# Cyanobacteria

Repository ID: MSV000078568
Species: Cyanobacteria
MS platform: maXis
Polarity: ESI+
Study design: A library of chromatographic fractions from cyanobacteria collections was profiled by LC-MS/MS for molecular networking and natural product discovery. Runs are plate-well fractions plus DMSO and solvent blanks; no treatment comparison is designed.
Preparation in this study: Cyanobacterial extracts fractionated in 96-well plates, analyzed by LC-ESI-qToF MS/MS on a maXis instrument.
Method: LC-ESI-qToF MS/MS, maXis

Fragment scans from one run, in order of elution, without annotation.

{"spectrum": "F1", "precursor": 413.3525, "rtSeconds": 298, "mz": [142.029,152.145,153.147,163.120,178.031,193.171,233.200,234.204,280.102,300.163,306.179,357.281,408.239,413.353], "intensity": [4,7,4,5,7,22,14,9,5,5,4,4,4,100]}

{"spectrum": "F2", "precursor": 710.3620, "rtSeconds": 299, "mz": [248.107,257.111,496.238,498.212,498.255,499.216,565.331,593.291,594.285,611.296,612.295,638.343,640.357,710.360], "intensity": [3,3,4,9,9,3,3,6,3,3,3,4,5,100]}

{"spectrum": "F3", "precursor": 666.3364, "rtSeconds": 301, "mz": [107.082,141.070,357.145,373.212,424.227,434.197,452.220,482.214,485.263,521.245,567.261,568.277,569.199,666.337], "intensity": [3,3,8,4,3,4,8,18,4,5,8,6,4,100]}

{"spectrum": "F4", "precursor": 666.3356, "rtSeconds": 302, "mz": [136.036,323.177,340.109,357.147,360.979,371.158,452.224,482.214,483.219,523.752,567.268,568.283,604.305,666.339], "intensity": [6,6,6,8,8,6,7,23,7,7,8,16,10,100]}

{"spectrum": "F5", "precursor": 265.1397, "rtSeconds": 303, "mz": [162.932,190.999,207.066,216.121,218.010,222.131,224.064,230.032,230.101,239.124,248.098,257.108,263.126,265.137], "intensity": [57,61,60,60,57,65,61,56,68,62,87,64,92,100]}

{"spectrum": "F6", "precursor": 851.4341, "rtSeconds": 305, "mz": [178.035,398.280,460.251,478.232,479.233,480.233,481.229,671.383,672.366,731.397,791.423,808.001,847.425,851.438], "intensity": [17,10,13,100,32,21,11,12,12,17,14,10,14,14]}

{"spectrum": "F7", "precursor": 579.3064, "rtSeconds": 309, "mz": [161.061,339.122,340.139,368.688,371.073,421.493,452.204,452.294,513.295,529.754,539.284,547.626,565.294,566.293], "intensity": [100,16,12,8,8,10,73,8,9,8,11,8,43,10]}

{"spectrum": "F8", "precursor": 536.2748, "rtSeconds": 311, "mz": [121.072,161.054,221.124,328.101,339.273,365.200,405.267,436.224,463.247,481.663,494.200,521.114,534.290,536.273], "intensity": [12,11,11,11,13,15,11,11,13,13,13,11,16,100]}

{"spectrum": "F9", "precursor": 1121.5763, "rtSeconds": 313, "mz": [478.247,666.337,667.338,668.342,981.565], "intensity": [5,100,26,13,4]}

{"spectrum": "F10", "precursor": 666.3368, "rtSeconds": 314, "mz": [268.096,317.138,381.175,454.181,455.187,456.185,480.243,482.216,549.253,550.262,567.269,568.268,594.316,666.337], "intensity": [2,1,2,9,3,1,2,1,2,1,4,1,1,100]}

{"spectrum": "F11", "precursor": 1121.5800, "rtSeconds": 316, "mz": [109.095,173.140,349.270,494.192,666.223,666.335,667.341,668.343,697.353,724.392,765.384,823.150,845.431,1047.481], "intensity": [7,9,7,6,6,100,58,13,7,6,7,7,10,7]}

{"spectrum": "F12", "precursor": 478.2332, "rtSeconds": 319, "mz": [166.003,220.181,258.114,293.210,294.131,319.154,342.654,348.333,378.463,383.708,405.411,414.210,451.093,478.233], "intensity": [2,2,2,2,2,2,2,2,2,2,2,2,2,100]}

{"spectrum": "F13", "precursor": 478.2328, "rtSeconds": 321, "mz": [206.027,211.129,277.941,313.170,326.261,341.652,342.157,342.661,343.233,348.916,400.247,403.214,414.263,478.233], "intensity": [3,3,3,4,4,6,3,3,4,3,4,3,3,100]}

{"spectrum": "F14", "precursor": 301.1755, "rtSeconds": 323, "mz": [137.026,148.084,165.027,179.061,195.122,220.036,234.142,248.151,253.172,257.153,263.133,297.175,299.198,301.175], "intensity": [5,5,5,5,5,5,6,6,5,5,5,6,5,100]}

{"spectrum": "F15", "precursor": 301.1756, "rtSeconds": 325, "mz": [105.075,109.103,117.043,173.098,231.068,239.278,255.155,257.165,263.142,267.184,267.252,291.162,295.169,301.175], "intensity": [8,7,7,11,7,7,13,8,14,7,12,11,8,100]}

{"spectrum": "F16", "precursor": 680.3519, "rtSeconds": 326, "mz": [268.094,367.162,385.155,466.231,467.234,482.212,483.217,535.269,548.292,581.284,582.284,583.287,634.354,680.350], "intensity": [2,4,2,4,2,11,3,3,2,33,13,5,2,100]}

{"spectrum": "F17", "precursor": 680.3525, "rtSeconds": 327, "mz": [367.162,368.166,466.230,467.235,482.216,483.218,535.278,536.286,581.283,582.287,583.290,608.333,680.352], "intensity": [4,2,4,1,5,3,4,1,21,11,2,1,100]}

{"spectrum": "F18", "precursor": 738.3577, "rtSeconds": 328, "mz": [365.148,425.165,480.198,524.234,540.219,541.229,542.236,579.270,593.287,639.288,640.287,666.341,678.334,738.358], "intensity": [1,3,1,3,3,3,1,3,2,23,6,1,3,100]}

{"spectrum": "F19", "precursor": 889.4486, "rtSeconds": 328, "mz": [277.081,517.292,605.379,637.347,649.357,677.359,709.384,710.382,711.384,769.400,770.411,829.432,830.429,889.451], "intensity": [14,11,14,13,31,13,58,16,10,48,12,11,17,100]}

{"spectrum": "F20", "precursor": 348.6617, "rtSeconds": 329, "mz": [109.112,205.069,237.104,241.726,242.098,257.120,259.148,271.089,311.131,315.145,325.130,328.281,346.293,348.663], "intensity": [6,6,6,6,7,6,8,10,7,6,6,9,15,100]}

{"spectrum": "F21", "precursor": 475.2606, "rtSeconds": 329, "mz": [174.088,279.192,307.134,325.119,348.663,349.162,349.663,350.166,351.154,352.659,371.902,383.130,388.158,475.263], "intensity": [10,9,8,8,100,39,29,19,8,7,7,15,8,87]}

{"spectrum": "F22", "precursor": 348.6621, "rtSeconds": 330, "mz": [121.060,158.103,250.109,251.111,253.215,271.096,293.210,311.132,314.202,321.663,327.138,337.129,346.197,348.662], "intensity": [4,4,4,4,4,5,6,4,4,5,4,4,5,100]}

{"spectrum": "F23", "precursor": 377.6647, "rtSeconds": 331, "mz": [97.106,138.088,189.183,248.102,257.111,279.193,280.199,301.177,340.128,344.258,345.266,347.902,348.658,377.664], "intensity": [10,12,13,18,11,100,12,20,12,36,29,11,15,51]}

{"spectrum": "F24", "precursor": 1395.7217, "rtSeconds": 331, "mz": [680.351,681.356,682.359,738.353,739.361,740.361,741.368,742.351], "intensity": [66,43,10,100,54,14,7,4]}

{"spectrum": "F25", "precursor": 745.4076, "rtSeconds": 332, "mz": [201.168,207.100,332.162,500.205,500.257,557.714,581.285,680.354,681.356,682.355,702.329,741.354,742.340,743.339], "intensity": [17,13,13,17,13,13,14,100,26,19,20,21,19,15]}

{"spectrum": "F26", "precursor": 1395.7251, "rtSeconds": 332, "mz": [622.531,634.893,680.350,681.064,681.351,681.448,682.360,685.882,738.105,738.359,739.358,740.355,1002.855,1213.344], "intensity": [5,5,94,5,39,7,22,5,5,100,49,13,5,5]}

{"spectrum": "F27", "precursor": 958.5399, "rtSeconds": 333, "mz": [246.149,501.194,680.353,680.423,681.351,682.354,683.361,684.378,691.319,692.340,702.335,703.338,954.526,958.540], "intensity": [10,9,100,13,53,13,24,11,9,13,44,46,9,16]}

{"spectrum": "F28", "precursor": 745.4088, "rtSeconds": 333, "mz": [482.195,483.197,554.208,653.360,680.351,680.455,681.353,682.359,696.294,702.335,703.339,741.326,741.369,742.313], "intensity": [12,13,12,12,100,13,31,14,11,20,22,10,12,31]}

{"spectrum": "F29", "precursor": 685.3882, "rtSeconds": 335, "mz": [368.165,467.233,482.208,483.217,484.218,581.286,582.288,583.287,584.290,681.355,682.357,683.360], "intensity": [5,4,4,12,7,4,23,18,11,77,100,32]}

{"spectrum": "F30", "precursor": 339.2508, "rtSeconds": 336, "mz": [281.143,295.159,296.160,305.256,313.168,314.171,323.218,327.185,330.937,331.178,331.709,337.193,337.266,339.251], "intensity": [4,11,5,3,27,6,3,3,3,4,3,7,6,100]}

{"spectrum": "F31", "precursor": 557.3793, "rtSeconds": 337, "mz": [301.176,302.177,313.201,319.008,371.675,379.184,401.182,411.711,423.184,423.248,429.251,447.258,517.005,538.381], "intensity": [100,18,11,12,12,13,9,11,9,12,10,11,10,12]}

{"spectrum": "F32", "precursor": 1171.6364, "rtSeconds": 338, "mz": [500.232,514.276,515.276,516.283,642.604,668.459,680.347,681.352,682.354,907.887,916.470,920.018,1010.901,1036.981], "intensity": [6,42,11,6,6,6,100,33,12,6,8,7,6,5]}

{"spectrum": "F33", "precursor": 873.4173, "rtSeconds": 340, "mz": [301.177,313.164,530.372,589.341,590.355,601.296,633.336,634.337,649.372,662.333,693.356,753.368,754.367,873.415], "intensity": [18,12,15,16,12,17,31,14,16,15,42,26,23,100]}

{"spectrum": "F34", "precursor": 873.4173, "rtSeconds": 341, "mz": [290.124,551.365,589.342,590.352,617.330,621.352,633.330,634.342,661.319,693.353,694.355,753.368,813.394,873.413], "intensity": [11,10,26,11,10,13,22,17,11,61,36,28,22,100]}

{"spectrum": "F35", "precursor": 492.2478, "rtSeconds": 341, "mz": [177.054,180.107,299.218,327.203,380.354,385.160,406.168,410.302,419.181,423.181,424.181,442.191,473.090,492.245], "intensity": [6,5,5,5,5,4,5,5,6,4,6,5,6,100]}

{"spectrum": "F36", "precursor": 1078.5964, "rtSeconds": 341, "mz": [301.177,680.259,680.349,681.350,682.356,683.355], "intensity": [6,5,100,42,11,4]}

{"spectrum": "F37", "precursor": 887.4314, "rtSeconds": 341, "mz": [152.018,178.036,371.160,606.325,647.347,648.341,666.335,707.375,708.368,709.372,767.394,768.389,827.411,887.430], "intensity": [13,11,22,14,12,13,11,37,16,12,25,23,18,100]}

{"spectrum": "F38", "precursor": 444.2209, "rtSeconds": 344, "mz": [171.121,178.033,203.075,222.064,290.122,318.098,338.173,369.174,384.196,393.695,414.206,435.210,437.192,444.220], "intensity": [9,26,8,9,15,8,23,7,8,7,11,11,11,100]}

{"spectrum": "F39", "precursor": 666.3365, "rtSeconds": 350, "mz": [268.091,317.131,425.133,454.181,455.187,482.206,483.223,504.201,523.201,539.244,567.266,568.226,664.163,666.334], "intensity": [7,7,4,17,6,9,4,4,7,4,6,9,4,100]}

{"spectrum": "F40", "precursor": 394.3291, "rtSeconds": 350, "mz": [170.170,199.026,207.117,211.066,232.119,269.090,273.095,293.201,336.219,338.183,348.663,372.124,377.666,394.329], "intensity": [9,8,10,8,10,9,9,13,9,8,15,8,9,100]}

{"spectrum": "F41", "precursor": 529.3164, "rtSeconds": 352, "mz": [185.077,263.132,291.246,323.205,331.154,358.140,387.668,405.242,461.781,475.227,516.946,526.803,527.332,529.316], "intensity": [8,7,7,7,7,7,7,9,8,7,10,7,12,100]}

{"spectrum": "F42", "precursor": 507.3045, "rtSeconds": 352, "mz": [147.080,213.106,213.173,237.171,247.206,281.289,291.148,301.179,346.178,352.752,449.357,505.252,505.802,507.304], "intensity": [9,8,8,9,10,8,8,11,8,8,9,10,13,100]}

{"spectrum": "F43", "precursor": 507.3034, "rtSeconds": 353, "mz": [105.071,169.084,177.128,202.172,330.040,349.162,364.193,433.215,449.113,454.180,459.212,504.243,505.314,507.303], "intensity": [13,7,8,7,9,9,7,8,7,8,7,12,18,100]}

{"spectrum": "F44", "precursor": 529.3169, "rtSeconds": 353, "mz": [133.104,177.120,201.163,221.130,277.185,356.226,367.101,419.212,437.201,513.797,526.421,526.802,527.344,529.315], "intensity": [8,8,8,7,7,7,7,11,8,7,13,7,11,100]}

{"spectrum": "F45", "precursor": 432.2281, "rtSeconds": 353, "mz": [167.092,213.167,217.062,295.146,302.868,352.110,374.185,387.210,393.205,401.183,406.688,429.314,430.319,432.227], "intensity": [6,6,7,7,8,6,6,6,7,6,8,18,10,100]}

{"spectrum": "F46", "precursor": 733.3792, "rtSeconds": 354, "mz": [308.104,350.219,394.331,419.209,420.188,420.321,490.733,519.257,520.258,521.236,620.131,661.357,662.356,733.378], "intensity": [7,7,6,6,9,6,6,29,12,6,6,6,8,100]}

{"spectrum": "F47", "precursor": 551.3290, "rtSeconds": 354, "mz": [121.065,165.091,276.156,295.160,313.171,331.191,413.725,441.105,464.842,540.341,548.332,549.261,549.334,551.330], "intensity": [8,10,7,9,10,6,6,6,6,9,10,6,20,100]}

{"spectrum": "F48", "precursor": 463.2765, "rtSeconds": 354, "mz": [166.089,169.172,199.127,205.091,254.142,257.111,331.165,389.210,410.726,414.040,445.341,460.266,460.777,463.275], "intensity": [6,6,6,6,6,6,6,6,7,7,7,8,10,100]}

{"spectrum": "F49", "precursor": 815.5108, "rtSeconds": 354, "mz": [135.116,271.125,301.198,422.110,423.268,466.267,466.972,504.233,506.663,527.329,600.317,785.151,812.540,815.512], "intensity": [5,6,6,5,6,6,5,5,5,5,5,5,7,100]}

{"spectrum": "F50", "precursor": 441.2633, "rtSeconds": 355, "mz": [146.107,183.073,191.103,199.133,271.053,325.137,338.182,340.660,341.156,378.196,384.692,414.211,438.753,441.263], "intensity": [8,6,6,8,7,7,7,7,8,8,7,11,7,100]}

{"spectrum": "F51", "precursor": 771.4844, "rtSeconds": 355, "mz": [191.104,271.138,285.235,286.211,353.201,478.827,493.267,504.550,533.656,628.939,723.374,741.277,769.462,771.486], "intensity": [5,5,5,5,5,4,5,6,6,5,6,5,5,100]}

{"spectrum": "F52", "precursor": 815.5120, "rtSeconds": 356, "mz": [108.921,239.060,285.212,285.249,287.148,375.114,376.178,417.181,482.794,503.295,505.114,813.062,813.471,815.512], "intensity": [3,3,3,3,3,3,3,3,3,3,3,3,4,100]}

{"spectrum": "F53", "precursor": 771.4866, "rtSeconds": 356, "mz": [162.993,167.089,176.043,227.200,296.100,339.251,363.149,403.234,438.075,498.906,711.656,712.442,769.466,771.483], "intensity": [5,6,6,6,5,6,5,6,5,5,6,5,8,100]}

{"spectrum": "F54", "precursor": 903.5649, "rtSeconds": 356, "mz": [148.996,268.246,341.131,394.323,428.303,661.331,681.329,740.394,763.073,820.787,832.082,875.575,884.212,903.569], "intensity": [5,5,5,7,5,5,5,5,5,5,5,5,5,100]}

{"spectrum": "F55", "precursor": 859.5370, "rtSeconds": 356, "mz": [176.091,178.033,222.056,266.163,278.141,290.123,364.172,451.190,492.292,625.256,685.379,745.412,805.431,859.536], "intensity": [5,15,6,6,5,26,7,7,13,5,6,22,12,100]}

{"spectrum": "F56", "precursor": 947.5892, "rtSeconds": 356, "mz": [248.215,289.141,580.763,680.347,680.503,681.349,682.478,697.256,717.935,765.364,823.464,866.493,872.450,947.591], "intensity": [7,7,9,80,7,34,8,7,7,7,8,7,7,100]}

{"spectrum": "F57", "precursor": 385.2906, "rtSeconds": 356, "mz": [109.062,109.097,148.994,149.136,163.021,189.166,230.165,246.015,301.194,307.172,336.938,348.663,376.688,385.291], "intensity": [8,8,7,8,9,8,7,9,8,7,7,7,8,100]}

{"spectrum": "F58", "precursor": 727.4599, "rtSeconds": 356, "mz": [148.048,149.093,183.119,215.093,285.252,290.124,301.180,308.069,394.339,509.781,553.834,605.483,724.424,727.460], "intensity": [5,5,6,6,6,5,8,5,5,5,8,5,5,100]}

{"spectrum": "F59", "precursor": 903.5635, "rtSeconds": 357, "mz": [115.051,217.120,227.200,291.234,293.060,357.208,408.209,437.226,595.291,666.331,680.336,680.370,763.057,903.564], "intensity": [3,3,4,4,4,3,3,4,3,3,5,3,3,100]}

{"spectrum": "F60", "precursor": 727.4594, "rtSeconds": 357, "mz": [243.127,267.126,272.129,305.072,353.183,376.233,457.197,458.304,529.297,559.051,613.246,672.439,681.226,727.459], "intensity": [4,5,5,6,4,4,6,6,4,5,5,5,5,100]}

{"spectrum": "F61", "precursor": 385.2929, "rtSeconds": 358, "mz": [125.888,173.041,227.098,239.232,258.143,263.156,302.169,325.130,346.156,348.663,349.170,360.738,377.883,385.294], "intensity": [5,5,5,5,4,4,5,5,5,13,5,5,5,100]}

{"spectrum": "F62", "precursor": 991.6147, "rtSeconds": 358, "mz": [115.077,207.106,225.105,333.251,377.686,505.288,515.301,678.257,680.357,681.346,890.372,906.348,921.486,991.619], "intensity": [11,9,10,10,12,9,9,9,34,22,9,9,9,100]}

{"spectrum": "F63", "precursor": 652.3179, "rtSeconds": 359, "mz": [221.038,228.104,251.089,268.066,328.884,359.193,440.174,494.333,507.235,529.805,533.794,553.255,580.308,652.319], "intensity": [12,22,11,11,12,11,43,11,12,11,13,17,15,100]}

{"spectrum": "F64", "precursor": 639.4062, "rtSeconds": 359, "mz": [105.069,119.844,131.088,160.134,211.092,215.148,382.836,463.258,464.284,588.253,635.440,636.067,637.394,639.406], "intensity": [7,7,8,7,7,7,7,8,7,7,9,8,11,100]}

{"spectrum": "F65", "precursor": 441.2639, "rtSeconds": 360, "mz": [135.107,165.091,167.111,199.121,303.135,315.179,371.171,378.719,410.714,415.256,438.257,438.758,439.262,441.264], "intensity": [1,1,2,2,1,2,2,1,1,2,5,4,1,100]}

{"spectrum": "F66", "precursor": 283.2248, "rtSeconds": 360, "mz": [105.069,113.066,133.108,221.115,239.932,242.147,243.111,251.133,253.166,255.107,266.141,275.161,275.928,283.224], "intensity": [7,7,9,7,7,6,6,7,9,7,7,7,8,100]}

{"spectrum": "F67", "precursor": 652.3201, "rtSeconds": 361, "mz": [159.071,341.028,349.221,383.276,431.268,440.169,441.170,452.252,517.326,553.246,613.083,649.401,650.385,652.319], "intensity": [4,4,5,4,5,13,10,4,6,9,4,7,5,100]}

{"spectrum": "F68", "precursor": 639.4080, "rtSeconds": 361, "mz": [194.122,197.111,228.096,302.124,348.259,375.214,387.182,392.239,397.035,506.582,522.041,563.081,637.368,639.409], "intensity": [10,7,10,6,7,7,7,7,8,8,7,6,6,100]}

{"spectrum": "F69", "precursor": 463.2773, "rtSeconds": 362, "mz": [144.079,209.119,291.226,355.194,358.322,389.209,390.721,419.213,452.783,456.120,460.262,460.773,461.279,463.278], "intensity": [1,2,1,1,1,2,1,2,2,1,3,2,2,100]}

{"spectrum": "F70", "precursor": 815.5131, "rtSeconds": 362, "mz": [230.116,303.159,491.263,507.761,516.616,573.557,578.741,729.386,789.742,804.916,813.441,813.497,813.555,815.512], "intensity": [1,1,1,1,1,1,1,1,1,1,1,1,1,100]}

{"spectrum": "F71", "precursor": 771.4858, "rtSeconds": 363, "mz": [201.109,335.675,685.381,685.439,740.984,767.526,771.486], "intensity": [1,1,2,1,1,1,100]}

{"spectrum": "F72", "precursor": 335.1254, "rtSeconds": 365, "mz": [151.068,177.038,177.114,209.084,226.870,227.056,245.064,263.840,299.156,301.242,315.901,325.288,331.078,335.125], "intensity": [6,8,7,7,7,13,6,7,7,9,7,9,7,100]}

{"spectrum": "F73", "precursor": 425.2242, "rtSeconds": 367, "mz": [130.081,227.080,258.232,265.119,313.134,328.195,330.897,344.258,366.240,367.245,370.686,394.173,405.220,425.224], "intensity": [8,9,8,9,8,8,8,31,54,31,8,8,13,100]}

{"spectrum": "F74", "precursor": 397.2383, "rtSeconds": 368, "mz": [254.145,261.109,303.163,327.186,331.169,373.227,389.787,394.229,394.329,394.731,395.236,395.419,395.737,397.237], "intensity": [3,3,3,3,5,3,3,17,4,8,5,3,3,100]}

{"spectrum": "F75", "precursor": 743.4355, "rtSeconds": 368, "mz": [180.024,203.180,247.206,350.696,361.166,467.102,587.478,680.359,699.389,701.477,705.553,740.468,741.454,743.435], "intensity": [7,7,7,8,7,7,7,14,11,7,8,9,7,100]}

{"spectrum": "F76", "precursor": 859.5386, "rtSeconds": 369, "mz": [149.093,177.066,178.033,257.148,423.280,441.291,501.315,617.358,678.375,727.468,737.431,797.424,857.438,859.536], "intensity": [6,7,8,5,6,8,19,7,7,6,6,7,20,100]}

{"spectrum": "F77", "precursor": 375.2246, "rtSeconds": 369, "mz": [208.058,217.199,227.201,233.079,314.873,323.159,352.659,372.218,372.719,373.194,373.219,373.677,373.719,375.226], "intensity": [7,7,8,7,7,7,7,22,32,10,13,7,6,100]}

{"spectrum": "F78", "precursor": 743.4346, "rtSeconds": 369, "mz": [158.910,303.170,332.147,372.209,372.305,431.692,482.317,571.348,581.423,650.738,680.363,680.596,696.326,743.433], "intensity": [9,9,10,10,9,10,10,11,9,9,12,10,10,100]}

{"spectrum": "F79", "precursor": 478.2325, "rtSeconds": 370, "mz": [180.040,205.933,265.093,278.894,323.155,349.158,363.187,386.192,400.306,430.786,441.270,441.770,461.932,478.234], "intensity": [7,7,6,6,6,6,6,7,6,6,8,12,6,100]}

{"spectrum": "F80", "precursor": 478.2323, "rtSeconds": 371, "mz": [169.109,204.160,225.176,239.226,293.213,295.087,349.172,349.660,387.119,441.322,441.767,454.069,476.329,478.232], "intensity": [10,8,9,8,9,8,8,10,10,8,15,10,14,100]}

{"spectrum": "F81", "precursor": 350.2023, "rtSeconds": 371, "mz": [131.052,152.065,169.164,218.109,227.111,228.094,233.067,273.134,274.191,313.153,343.140,348.194,348.659,350.205], "intensity": [7,6,6,7,7,6,12,6,6,6,7,9,15,100]}

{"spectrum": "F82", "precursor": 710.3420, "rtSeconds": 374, "mz": [131.068,458.256,496.219,498.193,500.224,518.243,593.266,611.277,638.324,639.412,684.365,694.876,706.483,710.341], "intensity": [2,2,4,6,2,2,2,2,2,2,2,2,2,100]}

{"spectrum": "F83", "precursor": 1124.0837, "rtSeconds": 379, "mz": [492.292,514.219,568.235,653.358,654.355,691.360,691.858,692.362,770.351,771.364,787.895,788.392,788.896,789.391], "intensity": [25,28,48,42,36,66,65,36,83,34,100,71,35,32]}

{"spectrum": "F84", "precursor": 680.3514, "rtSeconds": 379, "mz": [268.094,345.168,347.177,347.670,468.198,469.195,480.242,563.268,581.284,661.445,676.386,677.400,678.392,680.349], "intensity": [5,6,4,5,27,7,9,13,9,5,6,5,5,100]}

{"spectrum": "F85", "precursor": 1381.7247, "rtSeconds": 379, "mz": [694.357,710.340,711.346,712.345,713.343], "intensity": [4,100,51,18,6]}

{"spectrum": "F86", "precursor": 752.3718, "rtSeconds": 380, "mz": [287.104,315.100,316.106,333.114,496.206,497.222,511.228,514.214,515.234,540.223,568.244,683.432,710.334,752.373], "intensity": [11,32,8,45,12,7,7,15,6,25,10,8,18,100]}

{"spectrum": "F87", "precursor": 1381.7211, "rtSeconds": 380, "mz": [694.369,710.340,711.345,712.343,713.350], "intensity": [5,100,41,20,7]}

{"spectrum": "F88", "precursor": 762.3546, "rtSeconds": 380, "mz": [131.097,228.093,321.124,381.198,482.211,517.217,672.376,694.365,695.368,696.372,696.435,716.350,717.356,760.441], "intensity": [5,10,9,6,6,6,6,100,41,17,8,11,6,8]}

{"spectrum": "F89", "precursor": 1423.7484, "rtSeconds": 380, "mz": [496.216,514.219,515.227,568.232,569.231,691.858,694.367,695.373,752.373,753.377,756.339,757.341,758.344,774.343], "intensity": [11,25,12,30,9,7,56,32,50,21,100,45,9,18]}

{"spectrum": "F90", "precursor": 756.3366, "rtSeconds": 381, "mz": [315.103,333.113,429.138,496.214,514.220,568.235,569.235,672.391,694.372,710.338,752.372,753.374,754.386,756.336], "intensity": [29,46,13,18,24,21,10,11,11,12,24,30,11,100]}

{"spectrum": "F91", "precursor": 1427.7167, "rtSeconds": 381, "mz": [568.233,694.368,695.371,696.371,716.350,717.354,756.336,757.339,762.355,763.359], "intensity": [6,100,29,5,11,5,19,11,26,9]}
